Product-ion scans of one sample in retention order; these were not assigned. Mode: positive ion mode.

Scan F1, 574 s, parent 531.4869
90.975	8
135.001	2
158.963	5
184.889	2
197.013	2
200.952	2
205.122	2
207.064	2
226.950	38
227.950	2
295.142	2
336.996	2
362.929	4
529.416	2
531.488	100

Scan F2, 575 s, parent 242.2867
90.975	3
107.966	10
125.975	5
152.964	3
172.975	3
174.009	3
175.036	5
242.288	100

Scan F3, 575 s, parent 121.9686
120.964	5
121.065	10
121.967	100
122.042	7
122.071	7
122.097	11

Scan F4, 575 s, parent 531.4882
90.974	8
158.965	10
184.889	2
186.905	2
190.911	2
226.952	39
294.936	3
299.158	2
315.968	2
324.152	2
352.799	2
362.930	2
528.983	2
531.486	100

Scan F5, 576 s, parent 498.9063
90.977	27
124.051	9
135.000	11
158.964	23
159.961	12
206.899	10
226.951	100
227.020	6
227.952	7
243.952	6
244.839	7
269.795	8
270.984	8
287.127	10
290.964	9
294.937	21
300.924	9
315.953	7
325.113	9
333.023	7
362.921	11
367.003	6
371.180	8
372.087	8
383.173	8
387.174	6
388.857	6
432.907	6
433.024	7
434.898	6
441.164	7
457.077	5
496.559	6
497.052	7
497.239	10
497.342	8

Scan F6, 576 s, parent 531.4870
80.948	3
90.976	9
158.960	6
184.889	3
226.905	3
226.952	59
256.966	3
326.946	3
362.923	9
461.999	3
531.487	100

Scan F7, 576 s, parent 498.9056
80.949	7
90.977	53
147.038	9
152.969	6
158.962	40
159.067	6
164.907	6
171.024	8
184.898	6
191.990	11
196.870	8
226.880	7
226.912	5
226.952	100
252.874	8
265.021	7
284.825	7
286.992	6
294.939	7
298.957	5
312.818	6
314.956	6
396.055	7
399.217	6
408.743	5
433.967	7
436.002	5
454.979	12
457.000	9
472.934	5
495.822	7
496.328	14
496.590	5
496.838	14
497.277	7

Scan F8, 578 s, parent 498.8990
90.979	31
101.061	6
111.006	9
115.966	7
158.965	34
159.966	6
164.940	6
164.975	7
176.965	10
184.889	15
210.991	6
213.984	10
226.952	100
227.899	7
227.956	7
252.876	5
256.975	6
265.958	6
284.774	7
285.800	5
327.953	6
333.024	6
357.116	11
362.923	16
366.971	6
386.822	7
410.917	6
428.251	6
430.337	7
430.915	16
431.070	10
432.992	6
436.229	7
447.813	8
451.226	6
480.386	6

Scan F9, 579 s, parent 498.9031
90.978	53
101.071	6
108.987	6
158.964	54
159.965	5
161.082	5
178.964	5
182.895	6
184.891	10
204.017	8
216.928	5
218.921	7
226.951	100
227.953	6
234.025	6
252.882	8
254.029	6
261.078	5
273.963	5
286.987	7
294.920	7
330.937	7
361.246	9
362.925	22
387.831	5
399.216	6
423.149	6
430.940	5
433.007	7
446.467	5
459.959	6
496.254	8
496.333	6
497.052	6
497.250	7
497.355	5

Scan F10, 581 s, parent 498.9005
90.976	38
118.975	7
133.070	10
147.919	12
158.964	23
162.975	7
169.055	9
170.024	6
184.891	12
200.969	13
203.132	8
213.980	6
216.929	6
224.966	10
226.949	100
250.875	9
259.006	7
266.169	6
283.118	7
294.952	7
296.946	6
320.845	8
326.876	7
361.248	11
362.920	29
386.866	7
386.982	7
430.913	6
432.924	7
438.204	8
457.276	6
481.356	9
496.323	8
496.578	7
496.830	11
497.299	7

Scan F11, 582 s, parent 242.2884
85.099	13
116.962	3
142.169	4
170.099	3
172.981	9
184.889	3
242.285	100

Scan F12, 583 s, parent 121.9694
121.047	6
121.066	7
121.940	4
121.966	100
122.072	4

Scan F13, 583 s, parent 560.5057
87.979	8
90.976	35
123.943	7
140.065	7
153.168	6
158.965	68
184.890	9
184.978	6
186.908	6
195.976	10
200.966	6
201.113	5
226.952	62
227.953	9
237.965	8
258.904	6
267.270	5
280.997	6
291.000	6
294.941	7
320.996	8
325.139	8
338.908	5
355.150	7
359.235	9
373.202	6
394.831	10
427.266	7
446.728	8
451.492	7
493.023	10
524.322	8
555.305	6
557.494	6
558.427	10
560.499	100

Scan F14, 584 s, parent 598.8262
80.947	7
90.978	7
113.010	8
142.970	9
144.984	7
158.962	32
192.071	7
200.951	9
210.951	9
226.951	100
227.959	10
231.099	7
235.161	9
244.841	10
256.273	7
257.270	7
285.914	7
290.950	6
291.104	7
294.940	17
306.978	7
312.323	14
313.330	6
325.155	7
358.250	8
362.922	28
392.884	8
465.109	7
531.991	9
554.977	7
578.605	13
579.591	14
596.035	7
596.609	20
597.216	8
597.320	10

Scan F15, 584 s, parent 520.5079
80.949	20
90.976	62
102.094	21
158.963	23
184.889	25
184.992	13
190.890	14
195.099	14
216.921	27
218.914	48
226.953	16
229.918	16
236.228	20
244.083	16
252.269	22
252.883	21
252.967	20
264.272	100
265.270	43
266.271	24
270.336	14
281.208	13
282.279	16
283.259	13
286.990	13
298.355	14
306.950	16
327.983	16
450.215	13
474.988	14
482.960	16
499.002	12
503.494	16
517.312	12
518.459	17
520.500	71

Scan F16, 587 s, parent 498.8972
90.977	60
158.964	22
170.036	5
184.889	5
186.889	5
226.923	12
226.951	100
253.928	5
260.783	6
263.849	7
284.817	6
294.937	18
296.877	4
318.947	6
320.866	5
326.311	5
333.834	4
362.925	10
363.933	5
364.930	4
365.213	7
366.026	5
367.110	6
376.028	5
418.949	5
428.925	6
431.829	6
433.002	4
434.246	8
454.423	4
458.971	7
496.426	4
496.758	4
497.341	7

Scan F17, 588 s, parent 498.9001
90.976	61
148.981	8
158.964	46
162.916	6
165.956	9
172.981	8
197.080	7
207.005	7
226.952	100
244.021	6
252.876	6
260.049	6
261.072	5
263.097	8
275.072	9
294.942	9
296.879	9
298.994	8
314.111	11
325.212	6
361.000	7
362.929	17
388.760	7
388.842	13
425.234	9
427.804	6
429.123	7
457.274	8
458.999	9
477.020	7
495.591	8
496.337	14
496.831	14
497.227	9
497.282	8
497.324	7

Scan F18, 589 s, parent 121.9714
108.079	100

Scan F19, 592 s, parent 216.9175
80.927	8
80.947	100
82.943	14
90.977	18
129.028	8
150.106	8
157.029	13
158.086	10
158.961	10
159.081	7
161.016	10
173.114	9
173.995	15
199.084	14

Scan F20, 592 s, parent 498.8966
80.949	5
90.975	33
150.129	4
158.964	22
160.953	5
175.024	5
192.914	5
215.155	8
226.950	100
244.950	5
279.056	5
294.901	6
294.938	4
319.150	4
323.189	5
327.882	7
337.200	5
357.972	5
362.926	13
367.146	8
383.900	5
428.829	6
431.903	4
474.920	4
478.315	4
496.151	5
496.309	6
497.192	5
497.236	4

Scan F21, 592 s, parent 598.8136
90.973	9
158.965	32
161.016	5
162.997	5
169.991	5
170.965	4
184.893	5
190.018	4
200.951	5
202.818	4
203.177	4
216.922	7
226.953	100
227.947	4
259.053	4
264.182	5
294.937	16
296.907	6
304.915	5
311.288	7
325.029	5
328.148	7
352.802	5
362.926	34
404.892	6
414.943	5
416.833	4
430.904	5
464.864	4
483.835	5
578.590	4
596.379	7
596.610	4

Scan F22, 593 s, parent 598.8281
90.976	21
107.967	6
123.040	5
135.970	5
141.172	5
158.967	32
226.951	100
230.985	4
245.986	5
272.131	5
294.937	5
295.893	5
312.325	5
313.273	6
326.870	4
341.011	5
357.171	4
362.760	4
362.851	4
362.928	27
386.995	6
392.948	4
414.952	4
430.905	10
492.359	8
531.448	4
595.375	7
596.564	4
596.608	9

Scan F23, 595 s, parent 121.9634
107.073	5
121.966	100

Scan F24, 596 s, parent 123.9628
83.056	35
84.079	8
107.069	13
123.963	100

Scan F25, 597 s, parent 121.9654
121.928	10
121.965	100
122.076	8
122.095	18

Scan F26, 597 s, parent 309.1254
90.973	68
155.028	79
158.964	100
162.092	76
172.984	65
173.977	65
174.993	65
181.080	91
197.038	65
239.043	82
240.958	56
243.024	50
258.907	53
269.125	53
270.279	88
272.257	79
289.139	62
307.230	59

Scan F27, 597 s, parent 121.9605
121.965	100
122.072	10
122.097	49

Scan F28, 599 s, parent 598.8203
80.949	10
88.043	5
90.971	10
121.006	7
132.994	4
140.071	4
158.965	37
226.744	5
226.920	5
226.952	100
230.857	5
238.960	4
282.284	6
283.129	7
294.941	9
335.976	4
339.295	9
343.147	7
352.828	4
358.964	5
362.925	24
363.906	4
368.953	5
384.966	5
409.098	5
430.914	17
434.920	4
460.873	8
461.880	7
472.952	7
526.035	6
527.399	7
532.997	5
596.624	7

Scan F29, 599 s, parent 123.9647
82.940	44
108.081	25
121.081	30
123.964	100

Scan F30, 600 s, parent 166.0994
83.048	9
84.043	8
86.064	12
107.061	6
108.078	5
109.041	8
124.022	8
124.087	78
125.071	15
127.084	7
166.098	100

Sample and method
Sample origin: Homo sapiens
MS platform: impact
This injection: material: feces; time: day 2; extract: ethanol-water (9:1); clinical group: healthy; method: C18 reverse phase, ESI positive, Maxis Impact HD
Title: Malawi Legume Study
Keywords: Stool, metabolomics
